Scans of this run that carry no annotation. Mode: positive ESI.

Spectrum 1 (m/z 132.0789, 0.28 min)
87.0571: 16, 87.0812: 7, 90.0569: 100, 114.0683: 5, 132.0788: 61.

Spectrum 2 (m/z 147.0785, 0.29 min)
84.0464: 100, 84.0827: 28, 87.0460: 3, 102.0569: 4, 130.0516: 21.

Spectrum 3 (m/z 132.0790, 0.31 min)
87.0578: 16, 87.0809: 8, 90.0571: 100, 114.0689: 6, 132.0787: 66.

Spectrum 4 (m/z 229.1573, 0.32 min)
96.0825: 9, 98.0617: 6, 114.0572: 13, 114.0942: 5, 120.0526: 3, 124.0779: 7, 132.1061: 3, 142.0890: 61, 143.0908: 4, 166.0066: 2, 170.0830: 2, 181.9838: 3, 184.0142: 10, 186.0124: 2, 218.0081: 3, 229.1569: 100.

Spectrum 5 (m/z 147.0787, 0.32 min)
84.0465: 100, 84.0827: 25, 102.0566: 3, 130.0524: 20, 137.0417: 4.

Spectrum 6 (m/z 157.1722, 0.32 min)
75.0473: 8, 81.0488: 11, 82.0538: 13, 83.0600: 20, 84.0471: 5, 84.0829: 9, 85.0784: 62, 86.9927: 14, 87.0801: 5, 87.9944: 6, 93.0494: 24, 94.9467: 5, 105.0062: 27, 110.0734: 36, 113.0748: 6, 118.0373: 5, 120.0373: 5, 122.0282: 4, 123.0152: 12, 124.0179: 6, 125.0747: 7, 126.0228: 5, 131.0224: 13, 138.0833: 4, 140.1456: 100, 146.0343: 8, 155.0152: 6, 157.1722: 59.

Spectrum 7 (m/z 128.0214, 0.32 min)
81.0314: 7, 82.0154: 15, 84.0465: 52, 84.0808: 4, 85.0301: 6, 86.9570: 7, 86.9949: 60, 87.9947: 10, 88.9907: 4, 96.9935: 5, 100.0301: 10, 105.0056: 100, 118.0355: 28, 123.0141: 71, 124.0182: 10, 125.0136: 4, 128.0209: 11.

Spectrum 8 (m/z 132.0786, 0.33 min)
87.0576: 16, 87.0804: 8, 90.0568: 100, 114.0676: 7, 132.0787: 68.

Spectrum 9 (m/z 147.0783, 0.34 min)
84.0460: 100, 84.0829: 19, 85.0491: 4, 130.0522: 17.

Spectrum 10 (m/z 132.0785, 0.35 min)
86.0985: 6, 87.0570: 14, 87.0806: 9, 90.0569: 100, 114.0670: 4, 132.0782: 66.

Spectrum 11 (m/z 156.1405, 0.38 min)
81.0322: 16, 81.0724: 13, 82.0154: 18, 82.0565: 29, 83.0526: 76, 84.0784: 18, 84.9629: 21, 85.0806: 17, 86.9937: 23, 87.9943: 9, 93.0464: 53, 97.0632: 16, 99.0033: 18, 99.0947: 18, 105.0043: 25, 106.0073: 23, 110.0740: 100, 126.0267: 31, 128.0188: 16, 136.0471: 9, 140.1512: 19, 148.0109: 15, 156.1406: 24.

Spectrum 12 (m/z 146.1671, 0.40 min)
84.0469: 100, 84.0823: 42, 85.0290: 4, 85.0460: 3, 87.0438: 5, 112.1144: 20, 130.0512: 20, 130.0873: 4, 146.1645: 4.

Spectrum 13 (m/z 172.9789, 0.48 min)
82.0622: 10, 84.0451: 10, 84.9613: 100, 85.0655: 10, 85.0876: 10, 85.9638: 9, 88.9506: 8, 89.9384: 8, 90.9019: 10, 97.9717: 9, 102.9702: 9, 111.0143: 12, 113.9528: 8, 114.9726: 14, 118.9420: 13, 119.9509: 16, 120.0334: 11, 123.0130: 12, 125.0141: 10, 129.1071: 11, 130.9475: 14, 131.9771: 13, 132.9075: 11, 133.0394: 9, 136.9373: 17, 146.9623: 22, 147.9713: 11, 154.9478: 10.

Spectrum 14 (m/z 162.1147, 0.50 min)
84.0496: 8, 85.0293: 10, 93.0383: 6, 93.9837: 9, 101.9809: 12, 102.0919: 39, 103.0428: 42, 118.0764: 7, 120.9884: 6, 133.0355: 26, 136.0639: 4, 149.0122: 10, 156.9780: 9, 162.1144: 100.

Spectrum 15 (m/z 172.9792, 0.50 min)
84.9620: 100, 85.0307: 15, 88.0212: 10, 89.9391: 12, 90.9027: 11, 99.0045: 14, 100.9522: 16, 102.9485: 8, 102.9719: 34, 105.9383: 14, 113.1339: 13, 114.9743: 30, 118.9214: 11, 118.9438: 9, 119.9526: 10, 122.0228: 10, 122.9740: 8, 123.9469: 9, 123.9972: 14, 126.9222: 13, 126.9662: 14, 130.9691: 8, 132.0602: 12, 136.9361: 12, 141.9592: 14, 146.9661: 10, 148.9563: 9, 156.1158: 18.

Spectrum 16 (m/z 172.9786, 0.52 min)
84.9615: 100, 90.9492: 17, 91.9547: 10, 97.9736: 11, 98.9363: 10, 98.9810: 5, 102.9732: 10, 105.0035: 8, 114.9753: 9, 118.8798: 12, 118.9210: 14, 125.9608: 10, 128.9529: 16, 130.9424: 8, 131.9554: 9, 132.0047: 10, 145.0017: 10, 146.9976: 10, 151.0114: 11, 154.9416: 6, 166.9654: 7.

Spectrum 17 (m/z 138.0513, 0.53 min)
82.0418: 17, 93.0070: 11, 94.0402: 20, 110.0367: 100, 119.0378: 39, 120.0204: 9, 120.0396: 7, 121.0710: 9, 128.0558: 11, 138.0526: 57.

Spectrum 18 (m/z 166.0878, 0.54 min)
79.0574: 5, 84.9611: 12, 90.9475: 3, 91.0567: 7, 93.0718: 3, 95.0488: 13, 103.0560: 41, 105.0457: 6, 119.9555: 4, 120.0827: 100, 121.0897: 3, 149.0620: 5.

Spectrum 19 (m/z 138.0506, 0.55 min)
81.0393: 12, 82.0416: 42, 83.0487: 10, 92.0253: 11, 94.0385: 10, 110.0375: 88, 119.0378: 100, 120.0240: 23, 120.0428: 33, 130.0903: 19.

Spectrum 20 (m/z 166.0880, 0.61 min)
77.0375: 5, 78.0480: 4, 79.0564: 5, 84.9607: 64, 93.0710: 3, 100.0102: 4, 101.9450: 4, 102.9720: 10, 103.0560: 62, 104.0589: 10, 105.0468: 7, 118.0662: 5, 120.0828: 100, 120.9790: 4, 121.0856: 13, 124.0871: 4, 138.9922: 11.

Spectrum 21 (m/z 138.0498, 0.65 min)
81.8686: 7, 81.9489: 7, 82.0435: 55, 94.0408: 35, 95.0437: 8, 105.0457: 9, 110.0356: 100, 112.0529: 8, 119.0380: 15, 128.0448: 7, 133.9749: 6, 138.0517: 35.

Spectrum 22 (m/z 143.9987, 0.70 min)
79.0225: 12, 81.0090: 17, 84.0851: 11, 84.9616: 100, 101.9506: 13, 102.9722: 41, 120.9575: 12, 130.9491: 8, 132.9629: 16, 137.9564: 10.

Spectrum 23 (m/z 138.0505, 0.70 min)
82.0417: 31, 83.0242: 7, 90.9440: 7, 94.0425: 30, 103.9245: 6, 110.0368: 100, 111.0269: 6, 112.0526: 9, 119.0351: 46, 120.0364: 29, 121.0665: 7, 138.0501: 36.

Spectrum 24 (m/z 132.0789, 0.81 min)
84.9621: 24, 86.0944: 8, 86.9947: 4, 87.0540: 5, 87.0825: 12, 90.0569: 100, 90.9524: 7, 91.0610: 6, 97.0117: 4, 99.0033: 5, 108.9594: 7, 132.0776: 55.

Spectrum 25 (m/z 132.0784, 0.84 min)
80.9938: 9, 84.9603: 16, 86.0497: 6, 86.0979: 19, 87.0799: 17, 90.0557: 100, 90.9485: 9, 103.0575: 6, 108.9581: 7, 117.0180: 3, 120.9813: 11, 122.0208: 14, 132.0783: 54.

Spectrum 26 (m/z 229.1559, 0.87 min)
81.0608: 8, 84.9606: 12, 90.9500: 15, 96.0844: 4, 113.9645: 7, 114.0582: 6, 118.9473: 6, 123.9700: 6, 124.0817: 6, 131.9754: 7, 141.9564: 5, 142.0876: 69, 142.9346: 6, 143.0897: 6, 144.1857: 4, 146.9632: 10, 147.0343: 7, 154.9716: 6, 159.0881: 9, 174.0158: 9, 178.9773: 7, 185.9297: 7, 205.9330: 9, 206.0080: 8, 208.7936: 3, 229.1580: 100.

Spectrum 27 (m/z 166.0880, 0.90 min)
84.9628: 17, 91.0553: 4, 93.0723: 4, 102.9711: 5, 103.0558: 39, 104.0596: 4, 105.0478: 5, 120.0826: 100, 121.0847: 4.

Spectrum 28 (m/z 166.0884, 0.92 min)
84.9618: 22, 93.0721: 6, 103.0568: 46, 105.0493: 4, 107.0487: 5, 120.0830: 100, 120.9824: 6, 121.0868: 13, 159.9862: 3.

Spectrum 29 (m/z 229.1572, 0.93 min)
81.0739: 9, 89.9587: 11, 90.9499: 25, 98.0670: 11, 114.0545: 14, 114.0911: 11, 114.9747: 10, 116.0704: 9, 126.9720: 11, 128.9533: 14, 136.9559: 10, 142.0893: 53, 143.0986: 19, 153.9572: 17, 154.9628: 17, 163.9419: 9, 165.0486: 10, 170.0808: 16, 172.9554: 7, 186.9549: 9, 188.9670: 8, 203.9477: 12, 213.9458: 3, 224.9401: 12, 229.1586: 100.

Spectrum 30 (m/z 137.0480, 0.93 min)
92.9635: 5, 108.9594: 19, 111.0411: 10, 118.9447: 13, 137.0495: 100.

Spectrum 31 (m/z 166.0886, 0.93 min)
79.0566: 5, 84.9600: 12, 93.0718: 6, 102.9738: 5, 103.0575: 24, 104.0605: 4, 105.0457: 7, 107.0498: 3, 120.0828: 100, 121.0844: 4, 125.0654: 3.

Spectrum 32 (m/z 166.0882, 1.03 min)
79.0578: 12, 84.9609: 26, 91.0562: 4, 93.0727: 8, 95.0473: 3, 102.9737: 6, 103.0565: 20, 119.0743: 6, 120.0830: 100, 131.0491: 4.

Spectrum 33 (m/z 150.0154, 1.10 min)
80.9954: 17, 84.9619: 100, 88.9952: 17, 99.0027: 6, 122.0207: 27, 123.0178: 9, 150.0159: 26.

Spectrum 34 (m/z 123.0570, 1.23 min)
78.0351: 10, 80.0516: 87, 96.0449: 29, 106.0292: 5, 123.0563: 100.

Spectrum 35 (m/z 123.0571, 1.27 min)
78.0317: 6, 80.0506: 91, 96.0452: 22, 123.0569: 100.

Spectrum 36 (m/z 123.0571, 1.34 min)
78.0353: 24, 80.0507: 71, 96.0458: 17, 106.0301: 5, 123.0567: 100.

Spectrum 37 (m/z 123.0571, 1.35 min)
78.0367: 5, 80.0514: 92, 96.0454: 17, 106.0316: 6, 123.0576: 100.

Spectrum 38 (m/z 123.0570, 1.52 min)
78.0341: 8, 79.0398: 4, 80.0508: 67, 96.0470: 18, 123.0569: 100.

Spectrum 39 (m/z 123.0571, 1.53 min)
78.0365: 4, 80.0508: 75, 96.0455: 19, 105.0421: 10, 123.0570: 100.

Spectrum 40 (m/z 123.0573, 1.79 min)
78.0349: 15, 80.0513: 100, 96.0469: 9, 123.0575: 88.

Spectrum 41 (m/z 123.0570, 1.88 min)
80.0514: 90, 81.0552: 16, 96.0434: 6, 105.0450: 5, 105.0746: 7, 107.0025: 6, 123.0572: 100.

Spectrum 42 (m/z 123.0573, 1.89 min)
80.0526: 72, 96.0462: 37, 105.0426: 9, 106.0304: 6, 123.0575: 100.

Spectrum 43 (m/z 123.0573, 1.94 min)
78.0380: 13, 80.0501: 42, 96.0481: 15, 106.0390: 7, 123.0573: 100.

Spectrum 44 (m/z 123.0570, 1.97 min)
78.0357: 24, 80.0501: 65, 96.0471: 19, 97.0512: 10, 123.0564: 100.

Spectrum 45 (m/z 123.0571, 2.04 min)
78.0373: 14, 80.0504: 48, 85.9518: 11, 96.0456: 31, 123.0562: 100.

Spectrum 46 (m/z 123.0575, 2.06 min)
78.0365: 24, 79.0434: 5, 80.0529: 55, 81.0544: 5, 96.0483: 14, 105.0056: 9, 123.0574: 100.

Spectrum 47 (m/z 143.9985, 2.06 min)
84.9610: 100, 94.0306: 12, 98.9925: 15, 102.9727: 10, 129.0680: 8, 136.9511: 10.

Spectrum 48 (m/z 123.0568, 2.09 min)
78.0348: 20, 80.0504: 100, 80.0933: 4, 96.0431: 11, 123.0583: 96.

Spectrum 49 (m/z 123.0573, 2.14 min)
78.0329: 10, 80.0512: 87, 81.0583: 6, 96.0445: 26, 97.0481: 3, 105.0479: 7, 106.0326: 13, 123.0568: 100.

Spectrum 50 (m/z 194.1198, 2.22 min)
77.0111: 5, 83.0508: 4, 84.0842: 4, 89.0387: 4, 91.0560: 3, 96.0769: 3, 105.0444: 8, 107.0495: 54, 112.1122: 4, 117.0694: 4, 135.0460: 100, 142.0804: 6, 142.9670: 4, 147.0131: 3, 150.1011: 4, 160.0455: 5, 163.0396: 4, 164.9698: 5, 166.9444: 3, 176.1119: 4, 194.1191: 34.

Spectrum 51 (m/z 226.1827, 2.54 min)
79.0558: 100, 80.0524: 18, 81.0373: 15, 81.0682: 41, 83.0552: 18, 93.0720: 27, 95.0875: 61, 97.0674: 17, 105.9810: 12, 107.0856: 22, 117.0740: 37, 119.0874: 28, 121.0877: 31, 125.0992: 14, 127.0806: 13, 129.0722: 18, 131.0916: 18, 131.9750: 16, 133.0721: 18, 133.0959: 14, 143.0872: 12, 145.9896: 15, 146.0751: 12, 152.0031: 20, 169.0658: 17, 186.9592: 15, 187.9617: 19, 226.1804: 24.

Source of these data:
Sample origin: Mus musculus
Mass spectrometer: maXis
Health: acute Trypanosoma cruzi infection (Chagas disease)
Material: heart tissue
Data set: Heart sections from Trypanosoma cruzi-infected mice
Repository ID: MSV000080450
